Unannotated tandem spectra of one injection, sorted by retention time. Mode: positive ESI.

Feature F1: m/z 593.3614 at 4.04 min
89.059=22.79
133.085=18.44
164.072=9.75
168.109=11.20
177.108=12.78
188.099=6.85
199.124=9.62
225.143=8.83
343.168=100.00
344.169=38.75
345.168=7.12
590.310=23.85
591.266=13.83
591.320=65.87

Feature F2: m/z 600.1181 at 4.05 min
87.044=28.44
89.058=61.47
102.068=43.12
113.059=15.91
124.080=18.65
133.087=100.00
146.093=16.21
164.104=18.35
166.089=12.84
168.101=19.26
177.110=37.92
199.127=40.06
244.158=15.91
287.146=16.52

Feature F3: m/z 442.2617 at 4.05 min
107.087=15.64
117.085=10.91
177.054=32.74
186.084=9.14
229.150=10.33
235.098=8.85
249.054=11.21
343.167=9.44
345.225=11.80
356.060=10.33
396.999=9.14
419.504=10.62
437.338=10.03
442.264=100.00

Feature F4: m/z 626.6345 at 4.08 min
89.059=12.87
124.079=10.42
133.083=10.75
164.106=5.43
177.117=12.98
221.141=8.87
232.129=6.32
245.935=7.32
290.946=5.99
477.996=6.43
540.008=6.87
541.013=9.20
623.031=100.00
624.033=40.01

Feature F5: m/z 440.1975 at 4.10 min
115.084=5.87
118.038=5.73
145.029=21.06
149.061=11.18
177.055=100.00
178.061=14.76
250.153=5.87
265.163=8.59
293.077=7.74
299.141=5.73
325.106=22.35
351.083=8.02
352.089=8.74
413.208=8.45

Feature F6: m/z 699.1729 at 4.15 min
80.055=55.62
89.060=94.58
102.068=44.41
124.081=33.57
133.085=100.00
144.078=41.02
146.095=68.46
155.100=45.75
168.108=31.52
177.114=61.38
190.122=26.44
199.125=41.36
221.133=38.31
309.186=25.76

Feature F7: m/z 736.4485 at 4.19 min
80.055=18.91
87.042=21.48
89.059=87.11
102.069=27.51
133.087=100.00
155.100=18.63
177.112=67.92
178.113=15.76
199.131=35.25
221.136=47.00
254.144=15.76
265.153=17.76
283.180=17.19
596.330=14.90

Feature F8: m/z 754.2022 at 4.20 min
89.060=72.22
102.067=17.61
117.092=21.94
133.086=100.00
144.080=22.11
146.094=16.06
164.101=12.95
166.090=19.35
177.113=48.54
188.101=16.41
221.135=31.25
243.149=20.03
251.079=15.37
265.164=20.90

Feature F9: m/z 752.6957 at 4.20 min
89.060=52.88
117.090=11.71
124.081=21.09
133.086=100.00
144.078=8.67
155.099=21.53
166.087=14.01
168.102=17.05
177.113=42.92
199.127=22.11
221.137=31.79
265.167=11.27
283.172=8.96
320.190=8.96

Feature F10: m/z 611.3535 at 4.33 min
80.054=19.32
87.042=17.54
89.058=82.08
102.066=31.71
124.079=44.07
133.084=100.00
146.092=35.30
155.097=26.32
166.087=13.50
168.104=24.06
177.109=73.14
199.123=20.81
221.134=23.79
243.148=12.68

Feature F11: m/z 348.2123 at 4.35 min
85.026=17.65
87.035=8.05
142.034=8.05
151.114=8.98
185.093=7.12
187.104=7.12
205.873=8.05
233.114=8.36
287.132=8.36
295.323=7.43
296.051=9.59
328.135=12.38
336.186=8.05
348.212=100.00

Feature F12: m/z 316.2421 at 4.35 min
80.948=3.83
85.011=3.57
85.027=14.79
95.084=3.70
105.030=8.16
149.031=6.76
149.056=100.00
150.059=9.95
229.047=4.34
245.122=3.96
257.170=6.63
298.179=4.21
314.228=7.27
316.242=51.51

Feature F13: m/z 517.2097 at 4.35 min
80.054=15.11
89.057=64.70
102.065=51.90
124.079=12.98
133.085=100.00
137.059=13.83
142.936=82.57
146.090=19.79
155.099=22.77
166.089=25.54
168.107=13.40
177.108=69.58
232.126=18.93
517.217=29.79

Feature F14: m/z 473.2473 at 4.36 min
89.060=9.59
124.081=8.40
133.084=18.35
149.131=13.73
177.111=5.92
181.128=5.68
195.138=5.68
207.131=8.76
215.174=13.01
357.273=100.00
357.964=5.68
358.268=23.07
375.282=12.07
376.284=9.35

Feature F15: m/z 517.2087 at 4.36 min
80.052=16.04
89.058=36.33
102.068=18.63
124.079=12.03
133.083=47.41
142.936=100.00
144.073=12.03
144.934=13.44
146.090=17.69
166.085=15.33
177.109=23.11
236.124=10.61
449.233=10.85
517.211=73.34

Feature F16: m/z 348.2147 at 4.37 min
85.028=34.62
124.072=6.05
143.051=6.78
148.965=7.99
149.058=6.29
165.066=7.51
166.089=7.26
177.089=7.51
231.071=7.51
276.187=6.54
323.074=6.78
327.983=7.26
346.211=9.20
348.214=100.00

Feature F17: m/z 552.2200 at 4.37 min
80.053=20.06
89.058=83.54
102.066=39.48
124.079=48.75
133.084=100.00
146.091=38.55
155.099=28.08
177.109=69.68
413.227=29.57
431.241=18.92
493.186=30.83
511.197=26.44
512.197=15.59
529.201=58.98

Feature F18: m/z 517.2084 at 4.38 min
80.052=20.81
87.043=15.55
89.059=43.07
102.069=17.22
124.078=29.42
131.059=15.08
133.085=57.91
142.937=100.00
144.073=18.66
155.101=15.08
177.109=34.20
188.102=21.06
458.955=15.55
517.213=30.62

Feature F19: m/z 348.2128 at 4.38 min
85.026=18.66
99.081=3.73
109.101=3.33
114.058=4.93
134.041=3.07
135.119=2.93
139.110=3.47
145.048=3.20
159.006=3.20
262.973=3.07
273.990=3.33
346.212=2.67
346.328=3.73
348.213=100.00

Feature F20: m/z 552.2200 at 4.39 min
89.059=48.46
102.066=22.30
124.080=38.77
133.084=68.21
146.093=17.77
177.111=33.01
199.123=16.00
395.218=18.46
413.228=46.70
431.237=17.08
493.182=16.15
511.193=37.08
529.204=100.00
530.209=27.22

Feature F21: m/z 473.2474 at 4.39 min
135.116=11.19
147.113=5.30
149.131=8.13
161.130=8.60
180.156=4.36
181.118=4.83
257.218=5.42
275.180=4.59
280.753=5.42
351.752=5.54
357.271=100.00
358.277=36.40
375.281=11.31
430.519=4.59

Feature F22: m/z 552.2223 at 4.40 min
89.058=34.40
102.066=12.79
124.081=13.79
133.084=27.59
146.092=17.26
177.108=27.78
395.223=16.96
413.230=38.75
431.242=18.65
493.185=21.68
511.198=30.13
529.206=100.00
530.209=50.39
531.202=13.17

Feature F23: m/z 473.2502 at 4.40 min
109.099=4.43
135.115=11.19
147.115=4.87
161.136=5.09
163.126=4.87
177.110=5.65
189.160=4.32
209.148=4.54
270.887=5.21
357.272=100.00
358.274=30.00
367.256=4.10
375.281=17.16
471.247=4.32

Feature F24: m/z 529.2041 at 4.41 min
80.053=36.18
89.060=100.00
102.067=29.35
124.080=39.31
133.084=73.78
146.093=21.08
155.099=42.46
166.086=28.49
177.108=34.47
188.099=37.60
199.124=24.50
221.135=25.63
228.925=22.22
309.195=16.53

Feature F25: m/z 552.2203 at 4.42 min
89.059=22.51
102.064=10.38
124.079=14.49
133.083=20.69
146.092=10.32
395.221=14.76
413.231=37.06
414.232=12.24
431.241=18.55
493.187=17.59
511.192=35.99
529.204=100.00
530.211=29.52
531.208=13.05

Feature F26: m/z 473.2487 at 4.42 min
83.085=5.54
133.085=3.91
135.115=6.64
147.079=4.06
149.129=4.72
161.129=4.57
175.148=7.97
187.146=6.57
261.183=3.99
275.193=6.35
357.273=100.00
358.276=19.04
375.282=17.05
431.264=3.99

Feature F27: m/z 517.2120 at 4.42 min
89.056=36.55
102.068=22.58
133.085=16.39
142.936=100.00
160.949=25.00
177.110=23.12
210.110=10.22
218.098=12.10
221.138=20.97
225.116=9.14
250.826=10.49
354.146=8.87
454.979=8.87
517.213=69.34

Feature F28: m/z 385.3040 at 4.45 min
135.115=19.95
157.100=20.23
163.146=14.82
169.098=12.82
199.148=13.39
227.177=11.68
239.170=16.53
253.186=21.66
303.224=12.25
323.259=12.82
350.288=12.82
367.294=25.63
383.339=13.96
385.303=100.00

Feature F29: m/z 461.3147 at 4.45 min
137.061=5.74
209.124=5.18
221.133=5.37
242.175=6.85
247.956=6.30
274.068=7.04
378.129=5.55
382.453=5.18
392.479=6.30
427.299=5.18
440.144=5.18
454.138=5.18
459.228=5.74
461.318=100.00

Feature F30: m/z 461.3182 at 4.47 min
124.079=10.93
130.048=8.97
155.046=8.97
156.098=9.24
159.114=8.69
177.121=7.28
297.132=7.28
299.096=7.84
359.196=7.84
363.169=8.12
363.670=7.84
374.260=8.97
433.238=12.32
461.318=100.00

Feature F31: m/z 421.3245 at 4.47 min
95.088=13.67
121.103=13.00
125.094=20.00
147.113=15.33
161.128=13.00
212.978=12.67
231.169=11.66
297.271=12.67
323.270=13.33
367.286=18.33
385.306=100.00
386.310=29.66
403.318=41.67
419.269=16.66

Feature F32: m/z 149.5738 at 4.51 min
105.031=100.00
127.034=47.72
128.019=38.64
132.000=38.64

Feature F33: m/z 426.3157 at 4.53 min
133.098=4.81
145.100=4.47
147.115=5.40
213.161=4.28
241.190=4.33
245.151=5.01
337.246=6.09
355.259=100.00
356.262=26.54
373.268=45.07
374.274=8.78
391.278=5.49
411.215=6.62
426.316=16.33

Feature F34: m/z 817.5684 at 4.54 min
213.161=4.21
245.151=4.01
337.247=3.96
355.258=100.00
356.261=23.82
357.264=3.15
373.268=55.13
374.271=15.38
391.278=4.36
799.555=7.06
800.561=3.65
817.569=19.90

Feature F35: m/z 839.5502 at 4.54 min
355.258=14.76
356.262=10.19
373.269=6.03
374.273=5.84
427.320=4.71
431.270=100.00
432.274=23.68
433.277=5.21
449.280=7.31
839.552=17.85

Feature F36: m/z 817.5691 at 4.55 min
213.160=4.83
245.149=5.58
337.249=3.70
355.257=100.00
356.262=26.27
357.267=4.66
373.268=66.94
374.272=17.80
391.277=4.91
799.562=8.70
800.559=4.21
817.570=25.59

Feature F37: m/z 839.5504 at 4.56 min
355.259=10.42
356.263=7.96
373.269=5.15
374.272=5.56
427.318=4.77
431.270=100.00
432.274=22.46
433.273=5.00
449.282=9.14
818.572=3.33
839.552=20.69

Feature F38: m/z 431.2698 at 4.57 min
85.024=1.68
151.109=1.68
159.113=1.52
197.037=1.68
201.132=2.39
216.123=1.74
227.021=1.90
228.149=1.74
232.053=2.61
356.260=2.34
357.263=1.96
397.995=2.12
421.720=1.79
431.271=100.00

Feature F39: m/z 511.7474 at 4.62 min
219.017=8.94
237.025=8.58
261.026=6.95
279.032=13.60
335.023=7.92
425.096=7.88
481.079=13.46
491.234=10.65
491.734=7.75
500.239=100.00
500.740=58.84
501.242=13.87
501.741=6.95
511.744=15.62

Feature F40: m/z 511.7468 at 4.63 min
85.026=3.91
219.015=7.75
279.034=8.80
280.058=5.26
425.094=8.11
481.079=14.98
482.082=5.75
491.237=9.95
491.739=3.74
500.239=100.00
500.740=46.12
501.240=14.48
501.750=3.88
511.752=7.49

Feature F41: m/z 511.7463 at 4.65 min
119.084=5.24
147.114=4.11
189.003=6.50
189.161=5.77
279.035=11.02
335.021=5.97
425.086=6.57
481.079=24.16
491.240=5.24
491.736=7.63
500.235=100.00
500.741=61.33
501.243=20.43
511.743=6.70

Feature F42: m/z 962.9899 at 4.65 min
129.061=8.62
281.056=12.56
299.060=12.10
331.095=26.17
349.108=8.32
415.116=10.14
427.113=8.78
445.125=41.31
446.128=8.47
490.119=8.92
507.127=100.00
508.124=12.85
525.130=14.37
962.986=24.82

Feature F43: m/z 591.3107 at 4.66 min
89.058=7.03
133.083=6.90
164.077=13.66
180.099=89.50
181.096=5.97
301.151=38.60
303.168=31.57
343.164=100.00
344.163=18.43
345.159=9.68
468.241=16.31
542.281=7.56
589.290=18.57
591.305=17.91

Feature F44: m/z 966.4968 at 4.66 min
331.088=13.64
349.105=7.33
381.169=5.28
427.111=12.61
445.126=36.52
489.113=6.01
507.121=50.73
509.112=6.16
657.360=5.28
813.321=5.57
962.446=5.57
962.482=6.16
964.900=5.57
966.499=100.00

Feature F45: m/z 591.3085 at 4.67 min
102.066=14.31
164.071=33.01
180.100=77.88
301.149=55.13
302.154=13.50
303.167=100.00
304.168=24.88
343.160=81.15
344.162=16.91
466.227=28.12
468.241=29.76
469.241=13.33
589.288=58.69
591.309=46.02

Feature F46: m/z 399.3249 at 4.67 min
121.098=22.36
131.886=17.76
141.001=10.86
147.114=20.40
157.090=13.49
158.106=10.86
161.131=15.47
213.166=13.49
215.173=19.08
239.183=32.57
312.914=11.18
381.312=100.00
382.314=28.96
399.319=63.82

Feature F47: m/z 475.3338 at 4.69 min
128.094=6.50
138.032=9.86
170.967=7.40
176.010=7.40
226.067=6.73
229.153=6.73
239.220=7.40
317.226=6.73
391.076=6.73
432.239=7.62
472.300=11.66
472.839=9.64
473.368=9.86
475.336=100.00

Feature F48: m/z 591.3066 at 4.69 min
166.083=16.92
180.101=81.98
277.173=14.06
291.164=18.02
301.153=35.82
303.166=61.33
304.168=14.94
343.163=100.00
344.166=27.91
465.225=20.43
466.221=12.08
510.704=12.52
589.293=33.40
591.306=32.96

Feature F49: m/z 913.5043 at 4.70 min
141.016=22.13
195.177=19.08
203.176=25.56
217.192=19.08
219.175=17.75
221.191=17.37
279.102=19.47
423.354=60.30
424.356=22.90
441.365=100.00
442.367=20.42
599.385=32.25
618.399=19.65
635.406=33.59

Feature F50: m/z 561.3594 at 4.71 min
87.042=10.71
89.059=24.77
141.084=10.71
196.085=9.17
216.078=10.09
301.210=10.40
313.254=9.78
441.478=10.71
451.089=8.56
491.250=12.54
500.235=10.09
503.322=9.17
559.254=9.17
561.353=100.00

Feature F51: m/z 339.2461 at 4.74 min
85.029=3.53
337.055=6.30
337.100=100.00
339.246=11.15

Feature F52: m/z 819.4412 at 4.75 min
185.043=4.07
213.165=4.50
269.061=4.92
281.063=4.07
299.065=3.79
325.052=4.50
361.033=7.31
361.067=39.75
379.085=7.73
384.159=4.21
478.167=3.79
557.142=3.93
721.264=4.21
819.440=100.00

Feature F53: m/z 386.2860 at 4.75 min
85.025=7.49
87.010=7.27
95.085=9.47
126.087=5.95
144.102=16.08
159.095=7.05
183.174=14.76
238.211=7.71
327.956=8.15
327.999=6.17
341.932=6.17
363.189=6.39
384.335=8.37
386.283=100.00

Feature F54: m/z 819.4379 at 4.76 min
113.059=10.85
163.116=16.61
176.034=13.90
343.051=14.58
361.043=10.17
361.068=19.67
392.971=10.51
500.228=10.17
544.347=11.19
565.355=11.19
603.692=15.26
609.099=14.92
644.650=10.85
819.431=100.00

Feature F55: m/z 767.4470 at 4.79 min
133.048=7.27
141.020=12.45
189.163=8.92
219.170=9.36
423.352=30.74
424.361=11.23
441.364=100.00
442.366=36.13
599.392=16.30
617.395=14.43
635.408=14.10
636.415=9.25
765.312=7.93
767.448=9.47

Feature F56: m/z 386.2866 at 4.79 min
81.068=8.01
85.029=10.27
95.083=9.65
107.079=5.75
109.103=10.68
115.041=5.95
196.132=6.57
272.080=5.75
299.249=6.77
338.166=6.98
344.209=7.60
353.718=8.22
384.259=10.27
386.285=100.00

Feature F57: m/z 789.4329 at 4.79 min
168.042=13.73
178.020=7.55
251.058=7.32
279.018=10.07
313.054=9.84
331.059=54.69
355.343=8.92
462.174=8.24
511.686=8.92
592.961=7.78
723.093=6.87
723.305=7.55
787.100=7.32
789.428=100.00

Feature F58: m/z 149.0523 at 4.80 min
84.958=18.82
105.031=100.00
130.016=38.82
131.971=28.24
133.059=21.18

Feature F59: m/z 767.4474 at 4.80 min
121.104=10.06
133.049=14.45
383.327=11.33
423.357=53.27
424.359=23.24
441.367=100.00
442.370=21.62
459.389=9.71
599.383=30.40
600.383=11.79
617.399=12.37
635.409=16.65
636.413=12.26
767.443=17.11

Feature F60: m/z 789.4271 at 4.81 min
81.072=10.58
239.053=10.89
269.054=8.97
275.140=12.18
313.049=17.63
331.061=31.42
411.700=10.58
471.305=8.97
482.399=10.58
541.160=11.22
679.087=11.86
752.354=11.22
759.849=11.22
789.428=100.00

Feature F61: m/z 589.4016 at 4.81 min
109.103=13.54
135.116=12.71
227.187=13.54
243.137=12.15
343.161=100.00
344.166=42.53
421.343=33.69
423.357=12.43
439.352=51.37
464.212=21.00
465.223=14.37
466.220=15.20
577.769=12.99
587.274=31.49

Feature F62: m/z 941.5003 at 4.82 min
85.028=13.95
129.052=12.52
147.063=16.82
149.131=12.88
245.190=16.64
287.072=12.16
421.342=50.98
423.358=14.67
439.352=100.00
440.354=30.96
597.401=12.52
615.378=14.84
633.396=17.36
941.492=18.42

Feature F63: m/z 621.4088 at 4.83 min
245.934=17.64
246.917=12.15
247.931=15.45
267.937=11.54
269.933=10.63
285.948=13.78
289.938=12.35
393.964=18.51
413.969=13.72
475.987=11.08
477.986=17.54
540.000=38.13
558.005=19.82
621.410=100.00

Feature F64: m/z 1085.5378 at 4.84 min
127.038=20.13
145.049=20.46
203.176=22.42
405.345=19.64
423.356=100.00
424.351=30.76
441.360=17.68
567.389=30.27
568.401=24.72
585.408=16.04
599.385=17.35
743.417=16.86
761.432=24.39
1085.544=36.50

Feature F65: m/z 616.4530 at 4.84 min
117.089=51.42
133.085=51.95
245.935=86.04
246.918=76.51
247.926=59.23
248.914=49.17
393.962=70.41
413.971=44.70
475.989=61.47
511.191=62.01
539.996=92.72
557.998=49.73
599.431=69.82
616.453=100.00

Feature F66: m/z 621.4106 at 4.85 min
245.934=13.18
247.931=9.04
269.934=6.79
287.946=7.84
289.941=10.43
331.948=7.98
349.961=8.59
393.963=10.21
413.968=8.34
475.986=8.82
477.985=13.07
540.000=30.69
558.008=7.15
621.410=100.00

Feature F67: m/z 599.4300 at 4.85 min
89.059=26.37
117.090=100.00
133.087=9.06
140.138=9.06
175.131=11.54
176.136=17.58
177.111=10.16
233.172=26.66
290.148=9.61
335.070=12.08
341.301=9.34
509.323=11.54
565.248=12.63
599.431=23.35

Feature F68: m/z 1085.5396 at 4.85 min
127.038=15.89
141.015=14.11
145.048=49.10
163.058=25.00
203.176=14.47
257.225=21.79
405.348=20.53
423.356=100.00
424.363=29.30
567.398=27.86
568.408=15.71
585.411=19.64
761.446=27.32
1085.540=41.43

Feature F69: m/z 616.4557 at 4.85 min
117.091=29.05
175.134=30.69
233.173=23.84
246.918=20.28
269.936=22.74
274.932=21.64
290.928=23.29
311.943=20.28
351.956=21.37
393.963=21.92
540.002=28.22
557.996=21.37
599.425=23.29
616.455=100.00

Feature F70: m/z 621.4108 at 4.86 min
243.939=4.71
245.935=6.31
246.918=4.82
274.929=4.68
287.942=4.66
289.939=5.91
290.923=4.46
331.949=5.75
393.966=7.09
413.972=4.17
477.986=5.57
540.000=15.88
541.008=4.02
621.409=100.00

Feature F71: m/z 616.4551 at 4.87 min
117.091=100.00
212.912=36.62
245.936=46.95
246.920=35.67
274.924=38.04
289.939=39.92
383.336=35.67
393.969=47.41
455.987=37.55
475.981=37.08
477.985=37.08
539.996=62.89
599.441=61.96
616.453=99.07

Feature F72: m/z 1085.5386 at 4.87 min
127.037=24.94
141.018=17.48
145.049=36.77
146.051=13.62
201.156=11.82
203.177=23.13
217.191=13.88
423.356=100.00
424.357=41.38
567.401=24.43
568.400=15.16
599.381=14.39
762.428=16.20
1085.536=30.32

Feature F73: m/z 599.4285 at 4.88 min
87.044=7.85
117.090=100.00
118.105=7.06
133.088=15.22
144.075=6.12
175.130=41.75
233.169=13.50
245.071=6.12
318.193=5.97
349.262=10.52
514.471=6.12
547.320=5.65
591.248=5.65
599.431=15.08

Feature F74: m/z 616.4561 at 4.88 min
117.090=49.80
233.171=27.32
245.934=75.10
247.932=25.29
254.919=29.71
269.933=34.55
289.940=26.51
307.946=24.10
393.968=36.55
413.232=30.13
477.978=32.93
540.002=44.97
599.430=73.88
616.454=100.00

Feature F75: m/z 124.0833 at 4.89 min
112.037=6.54
124.085=100.00

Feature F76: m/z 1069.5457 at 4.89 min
127.038=14.86
141.016=10.84
145.047=36.18
217.191=22.81
405.344=16.96
423.356=100.00
424.363=25.95
441.367=10.31
567.400=48.44
568.398=18.44
585.408=23.60
731.461=14.86
761.435=15.38
1069.554=11.10

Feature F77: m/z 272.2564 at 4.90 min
104.067=10.64
145.067=8.84
148.077=3.61
149.067=7.03
158.045=5.22
179.072=3.81
187.110=8.03
210.919=5.62
232.127=4.82
250.940=4.62
253.979=3.81
254.240=3.61
256.250=5.62
272.253=100.00

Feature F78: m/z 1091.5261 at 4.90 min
127.036=4.90
145.052=4.76
331.098=7.81
332.105=9.52
379.078=5.16
427.116=7.41
445.125=10.19
447.141=6.35
507.122=53.42
508.119=7.54
509.133=6.22
525.124=7.41
1088.542=10.31
1091.532=100.00

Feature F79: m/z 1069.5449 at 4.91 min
127.037=19.30
145.048=32.79
217.192=12.54
405.347=24.79
423.358=100.00
424.360=26.90
567.399=53.61
568.402=22.42
585.406=14.69
599.387=12.19
743.428=16.26
761.438=25.71
923.489=14.42
1069.542=24.85

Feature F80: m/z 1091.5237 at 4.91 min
145.047=7.80
331.096=9.34
349.116=5.42
391.115=4.32
427.115=6.81
445.127=7.64
507.128=35.84
508.126=4.32
982.460=3.98
1015.501=4.04
1088.512=4.98
1089.013=4.98
1089.537=4.76
1091.530=100.00

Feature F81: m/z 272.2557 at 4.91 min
104.070=10.02
106.091=4.32
111.116=3.08
197.045=3.39
212.996=3.23
226.918=3.70
254.139=3.23
254.242=7.24
255.190=3.70
272.256=100.00

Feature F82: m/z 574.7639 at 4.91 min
127.037=14.70
145.048=6.03
147.113=6.79
219.013=9.99
261.023=9.80
279.035=15.17
425.091=13.38
481.076=26.49
554.447=6.03
554.749=6.51
563.256=100.00
563.756=72.46
564.256=24.32
574.765=9.14

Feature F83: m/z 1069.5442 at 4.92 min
127.038=15.08
145.048=41.06
217.192=10.40
405.348=19.86
423.358=100.00
424.362=26.88
567.398=52.73
568.401=24.19
585.409=17.88
599.383=11.22
743.426=19.54
761.438=22.35
923.489=17.76
1069.550=25.56

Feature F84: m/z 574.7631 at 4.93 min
119.084=11.02
121.101=14.00
201.008=12.76
219.015=8.15
261.025=12.46
279.039=18.98
347.055=7.67
425.088=12.84
481.079=41.99
554.250=10.64
563.254=100.00
563.757=64.70
564.259=26.76
574.758=12.46

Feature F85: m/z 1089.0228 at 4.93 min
137.018=9.22
145.048=22.69
185.042=10.41
331.096=46.58
395.039=15.53
415.118=21.84
423.362=18.60
427.113=11.26
445.126=56.98
481.055=10.24
507.126=100.00
508.130=9.22
525.135=17.92
1089.028=22.18

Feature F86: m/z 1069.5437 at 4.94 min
127.038=12.61
145.047=27.88
203.176=11.88
405.347=16.94
423.356=100.00
424.361=29.59
567.399=57.52
568.402=19.56
585.405=17.08
599.386=12.34
743.422=18.63
761.440=18.26
923.492=17.86
1069.544=27.00

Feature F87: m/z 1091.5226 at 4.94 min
127.042=4.24
145.049=3.86
331.093=16.63
332.094=3.75
415.116=6.25
428.119=3.86
445.125=12.12
489.117=6.09
507.021=3.42
507.122=31.84
508.129=5.87
1089.025=5.98
1089.515=5.27
1091.528=100.00

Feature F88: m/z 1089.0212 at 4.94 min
85.027=10.50
127.037=14.92
185.038=11.55
299.066=10.93
331.100=50.20
415.113=10.50
423.364=17.02
427.114=15.76
445.124=54.00
446.130=21.22
507.127=100.00
585.394=13.66
835.410=11.55
963.425=12.40

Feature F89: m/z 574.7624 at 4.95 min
119.084=6.87
127.035=8.53
133.081=12.56
135.116=6.63
279.038=14.10
425.090=10.07
481.076=20.37
511.191=10.90
554.264=8.06
563.256=100.00
563.755=60.79
564.262=34.96
566.252=8.29
574.768=13.04

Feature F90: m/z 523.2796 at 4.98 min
85.030=7.93
107.118=5.86
141.059=6.21
144.108=5.52
145.121=5.34
266.950=5.69
380.201=10.00
381.187=8.11
408.835=5.69
464.205=100.00
465.215=33.62
476.670=6.03
481.996=5.86
523.276=97.07

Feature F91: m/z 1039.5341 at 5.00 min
127.039=13.62
145.048=37.55
201.161=14.59
203.177=15.72
279.109=12.71
405.345=19.69
423.359=100.00
424.363=28.27
567.399=78.86
568.402=19.73
585.405=13.62
731.468=14.59
743.432=18.14
761.439=18.02

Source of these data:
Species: Homo sapiens
Mass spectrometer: impact
Time: day 12
Method: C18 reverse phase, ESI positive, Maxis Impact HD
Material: feces
Clinical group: healthy
Extract: ethanol-water (9:1)
Title: Malawi Legume Study
